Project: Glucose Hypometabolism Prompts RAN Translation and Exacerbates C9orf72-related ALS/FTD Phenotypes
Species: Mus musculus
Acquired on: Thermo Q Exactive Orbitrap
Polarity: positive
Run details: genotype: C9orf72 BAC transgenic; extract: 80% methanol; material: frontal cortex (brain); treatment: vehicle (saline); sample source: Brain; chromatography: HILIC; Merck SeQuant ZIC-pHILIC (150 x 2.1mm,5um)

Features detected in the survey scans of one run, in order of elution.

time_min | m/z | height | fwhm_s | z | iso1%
7.20 | 186.112 | 3.0e4 | 33 | - | -
7.20 | 122.547 | 2.7e4 | 14 | - | -
7.23 | 430.155 | 3.7e5 | 10 | 1 | 18
7.23 | 152.090 | 1.3e5 | 21 | - | -
7.23 | 162.068 | 9.8e4 | 8 | - | -
7.23 | 162.066 | 4.3e4 | 8 | - | -
7.23 | 261.155 | 3.8e4 | 11 | - | -
7.23 | 239.138 | 3.2e4 | 17 | - | -
7.23 | 175.001 | 3.1e4 | 13 | - | -
7.23 | 147.080 | 3.0e4 | 11 | - | -
7.23 | 201.123 | 2.4e4 | 17 | - | -
7.25 | 145.049 | 2.8e5 | 9 | - | -
7.25 | 185.092 | 3.8e4 | 58 | - | -
7.25 | 328.136 | 3.2e4 | 36 | - | -
7.25 | 167.117 | 2.5e4 | 45 | - | -
7.27 | 730.164 | 1.0e5 | 12 | 1 | 38
7.27 | 144.065 | 7.8e4 | 70 | - | -
7.27 | 167.081 | 6.8e4 | 69 | - | -
7.27 | 163.073 | 6.7e4 | 9 | - | -
7.27 | 112.039 | 2.6e4 | 64 | - | -
7.27 | 76.039 | 2.5e4 | 73 | - | -
7.29 | 206.039 | 1.7e5 | 12 | - | -
7.29 | 84.044 | 8.9e4 | 14 | - | -
7.29 | 348.169 | 3.2e4 | 9 | - | -
7.29 | 85.039 | 3.1e4 | 9 | - | -
7.29 | 213.159 | 2.5e4 | 72 | - | -
7.31 | 164.107 | 2.5e5 | 18 | 1 | 11
7.31 | 196.108 | 2.4e5 | 10 | 1 | 11
7.31 | 127.086 | 2.4e5 | 19 | - | -
7.31 | 185.064 | 1.7e5 | 10 | - | -
7.31 | 135.091 | 1.3e5 | 27 | - | -
7.31 | 270.147 | 1.0e5 | 42 | - | -
7.31 | 187.057 | 4.8e4 | 9 | - | -
7.31 | 178.086 | 4.1e4 | 10 | - | -
7.31 | 170.081 | 3.7e4 | 60 | - | -
7.31 | 282.075 | 3.5e4 | 12 | - | -
7.33 | 217.096 | 1.3e5 | 13 | - | -
7.33 | 130.122 | 6.1e4 | 27 | - | -
7.33 | 275.159 | 2.8e4 | 10 | - | -
7.35 | 162.008 | 3.7e4 | 35 | - | -
7.38 | 226.143 | 4.3e4 | 29 | - | -
7.38 | 246.144 | 2.6e4 | 19 | - | -
7.42 | 258.108 | 2.3e5 | 18 | 1 | 10
7.42 | 126.066 | 1.1e5 | 22 | - | -
7.42 | 246.157 | 3.1e4 | 13 | - | -
7.42 | 171.091 | 2.8e4 | 17 | - | -
7.44 | 90.091 | 3.9e5 | 15 | - | -
7.44 | 365.127 | 1.4e5 | 14 | 1 | 18
7.44 | 162.112 | 7.4e4 | 18 | - | -
7.44 | 316.222 | 6.8e4 | 13 | - | -
7.46 | 222.096 | 7.4e4 | 21 | - | -
7.46 | 512.173 | 4.0e4 | 14 | - | -
7.46 | 142.063 | 3.8e4 | 10 | - | -
7.46 | 199.118 | 3.5e4 | 8 | - | -
7.46 | 131.118 | 3.3e4 | 61 | - | -
7.48 | 194.102 | 1.3e5 | 30 | - | -
7.48 | 348.065 | 4.5e4 | 14 | - | -
7.48 | 176.091 | 3.8e4 | 63 | - | -
7.48 | 348.077 | 3.5e4 | 14 | - | -
7.48 | 342.060 | 2.9e4 | 10 | - | -
7.50 | 204.086 | 9.7e4 | 38 | - | -
7.50 | 136.087 | 7.3e4 | 12 | - | -
7.50 | 509.159 | 3.8e4 | 8 | - | -
7.50 | 150.050 | 3.4e4 | 12 | - | -
7.53 | 204.133 | 1.2e5 | 14 | - | -
7.53 | 148.133 | 9.8e4 | 41 | - | -
7.53 | 246.079 | 5.9e4 | 12 | - | -
7.53 | 184.144 | 5.0e4 | 18 | - | -
7.53 | 137.107 | 4.5e4 | 63 | - | -
7.53 | 230.139 | 4.0e4 | 63 | - | -
7.53 | 250.128 | 3.2e4 | 19 | - | -
7.53 | 236.148 | 2.8e4 | 13 | - | -
7.53 | 170.060 | 2.4e4 | 10 | - | -
7.55 | 294.154 | 2.3e5 | 40 | - | -
7.55 | 158.081 | 1.9e5 | 12 | - | -
7.55 | 282.048 | 1.4e5 | 12 | - | -
7.55 | 245.089 | 8.0e4 | 13 | - | -
7.55 | 455.179 | 7.9e4 | 12 | - | -
7.55 | 385.254 | 7.7e4 | 15 | - | -
7.55 | 249.060 | 7.6e4 | 14 | - | -
7.55 | 357.150 | 6.3e4 | 13 | - | -
7.55 | 144.080 | 6.0e4 | 19 | - | -
7.55 | 159.091 | 5.2e4 | 19 | - | -
7.55 | 113.047 | 4.6e4 | 9 | - | -
7.55 | 276.143 | 4.1e4 | 40 | - | -
7.55 | 208.063 | 3.7e4 | 12 | - | -
7.55 | 285.105 | 3.5e4 | 13 | - | -
7.55 | 153.077 | 3.2e4 | 22 | - | -
7.55 | 130.061 | 2.9e4 | 18 | - | -
7.55 | 288.056 | 2.9e4 | 10 | - | -
7.55 | 217.106 | 2.7e4 | 39 | - | -
7.55 | 163.125 | 2.7e4 | 36 | - | -
7.55 | 184.108 | 2.7e4 | 58 | - | -
7.55 | 83.058 | 2.6e4 | 55 | - | -
7.55 | 265.176 | 2.6e4 | 53 | - | -
7.55 | 132.080 | 2.4e4 | 15 | - | -
7.55 | 477.161 | 2.4e4 | 8 | - | -
7.57 | 102.055 | 1.1e5 | 151 | - | -
7.57 | 146.060 | 8.5e4 | 17 | - | -
7.57 | 150.051 | 8.4e4 | 5 | - | -
7.57 | 118.065 | 3.9e4 | 21 | - | -
7.57 | 165.102 | 3.5e4 | 43 | - | -
7.59 | 188.128 | 2.3e5 | 14 | 1 | 11
7.59 | 139.017 | 7.2e4 | 60 | - | -
7.59 | 289.052 | 4.2e4 | 10 | - | -
7.59 | 270.057 | 3.6e4 | 10 | - | -
7.59 | 117.065 | 3.4e4 | 51 | - | -
7.59 | 175.107 | 3.4e4 | 25 | - | -
7.59 | 216.160 | 2.7e4 | 69 | - | -
7.59 | 139.123 | 2.5e4 | 70 | - | -
7.61 | 104.053 | 2.8e5 | 12 | - | -
7.61 | 194.022 | 1.4e5 | 12 | - | -
7.61 | 246.095 | 8.2e4 | 15 | - | -
7.61 | 309.137 | 6.7e4 | 19 | - | -
7.61 | 191.084 | 5.0e4 | 9 | - | -
7.61 | 208.990 | 4.0e4 | 70 | - | -
7.61 | 295.157 | 3.5e4 | 38 | - | -
7.61 | 210.112 | 2.4e4 | 37 | - | -
7.63 | 283.139 | 2.1e5 | 9 | - | -
7.63 | 224.112 | 8.8e4 | 16 | - | -
7.63 | 128.081 | 4.3e4 | 60 | - | -
7.63 | 160.108 | 4.3e4 | 19 | - | -
7.63 | 239.102 | 4.0e4 | 12 | - | -
7.63 | 285.216 | 3.2e4 | 12 | - | -
7.63 | 189.123 | 3.0e4 | 26 | - | -
7.63 | 217.068 | 2.6e4 | 8 | - | -
7.63 | 138.066 | 2.5e4 | 35 | - | -
7.63 | 219.079 | 2.5e4 | 18 | - | -
7.65 | 168.065 | 1.4e5 | 19 | - | -
7.65 | 216.079 | 7.5e4 | 19 | - | -
7.65 | 174.038 | 7.0e4 | 12 | - | -
7.65 | 181.097 | 5.4e4 | 30 | - | -
7.65 | 122.060 | 4.4e4 | 53 | - | -
7.65 | 311.034 | 4.2e4 | 14 | - | -
7.65 | 153.102 | 4.1e4 | 52 | - | -
7.65 | 200.085 | 3.7e4 | 35 | - | -
7.65 | 132.065 | 3.4e4 | 57 | - | -
7.65 | 227.113 | 2.7e4 | 17 | - | -
7.65 | 308.085 | 2.7e4 | 6 | - | -
7.65 | 319.139 | 2.4e4 | 12 | - | -
7.68 | 104.992 | 7.5e4 | 80 | - | -
7.68 | 186.076 | 3.3e4 | 48 | - | -
7.68 | 234.169 | 2.9e4 | 51 | - | -
7.68 | 175.071 | 2.7e4 | 13 | - | -
7.68 | 290.268 | 2.5e4 | 57 | - | -
7.70 | 203.102 | 7.4e4 | 14 | - | -
7.70 | 146.018 | 4.6e4 | 57 | - | -
7.70 | 206.027 | 4.5e4 | 50 | - | -
7.70 | 145.985 | 4.3e4 | 43 | - | -
7.70 | 195.112 | 3.8e4 | 29 | - | -
7.70 | 352.123 | 2.9e4 | 12 | - | -
7.70 | 178.107 | 2.7e4 | 13 | - | -
7.70 | 142.042 | 2.5e4 | 24 | - | -
7.70 | 163.139 | 2.5e4 | 34 | - | -
7.72 | 262.175 | 6.3e4 | 12 | - | -
7.72 | 322.909 | 4.8e4 | 22 | - | -
7.72 | 173.078 | 4.2e4 | 17 | - | -
7.72 | 428.203 | 4.2e4 | 14 | - | -
7.72 | 179.994 | 3.8e4 | 54 | - | -
7.72 | 180.032 | 2.5e4 | 9 | - | -
7.74 | 129.102 | 2.3e5 | 12 | - | -
7.74 | 148.060 | 1.9e5 | 14 | - | -
7.74 | 199.038 | 1.2e5 | 126 | - | -
7.74 | 196.096 | 8.0e4 | 12 | - | -
7.74 | 148.042 | 7.9e4 | 13 | - | -
7.74 | 247.003 | 3.3e4 | 44 | - | -
7.74 | 218.033 | 2.9e4 | 51 | - | -
7.74 | 283.116 | 2.4e4 | 15 | - | -
7.76 | 154.133 | 2.7e5 | 12 | 1 | 7
7.76 | 160.133 | 4.8e4 | 28 | - | -
7.76 | 143.118 | 3.3e4 | 25 | - | -
7.76 | 288.165 | 3.2e4 | 13 | - | -
7.76 | 220.105 | 2.9e4 | 12 | - | -
7.76 | 168.946 | 2.4e4 | 20 | - | -
7.76 | 199.120 | 2.4e4 | 10 | - | -
7.79 | 227.086 | 3.6e5 | 14 | - | -
7.79 | 222.004 | 2.5e5 | 125 | - | -
7.79 | 128.953 | 2.0e5 | 50 | - | -
7.79 | 176.128 | 1.6e5 | 15 | - | -
7.79 | 262.981 | 8.4e4 | 23 | - | -
7.79 | 205.104 | 7.3e4 | 10 | - | -
7.79 | 108.068 | 5.2e4 | 62 | - | -
7.79 | 185.114 | 5.1e4 | 69 | - | -
7.79 | 304.007 | 2.8e4 | 41 | - | -
7.79 | 260.160 | 2.8e4 | 12 | - | -
7.79 | 133.072 | 2.7e4 | 18 | - | -
7.79 | 186.995 | 2.6e4 | 22 | - | -
7.79 | 243.059 | 2.5e4 | 13 | - | -
7.79 | 244.932 | 2.4e4 | 17 | - | -
7.79 | 97.039 | 2.4e4 | 61 | - | -
7.81 | 150.077 | 1.1e5 | 17 | - | -
7.81 | 180.101 | 6.1e4 | 34 | - | -
7.81 | 144.927 | 4.8e4 | 48 | - | -
7.83 | 113.107 | 1.0e5 | 23 | - | -
7.83 | 193.118 | 4.3e4 | 13 | - | -
7.83 | 330.059 | 4.0e4 | 11 | - | -
7.83 | 111.091 | 3.6e4 | 44 | - | -
7.83 | 145.072 | 2.6e4 | 10 | - | -
7.83 | 100.039 | 2.6e4 | 52 | - | -
7.85 | 84.081 | 6.5e4 | 59 | - | -
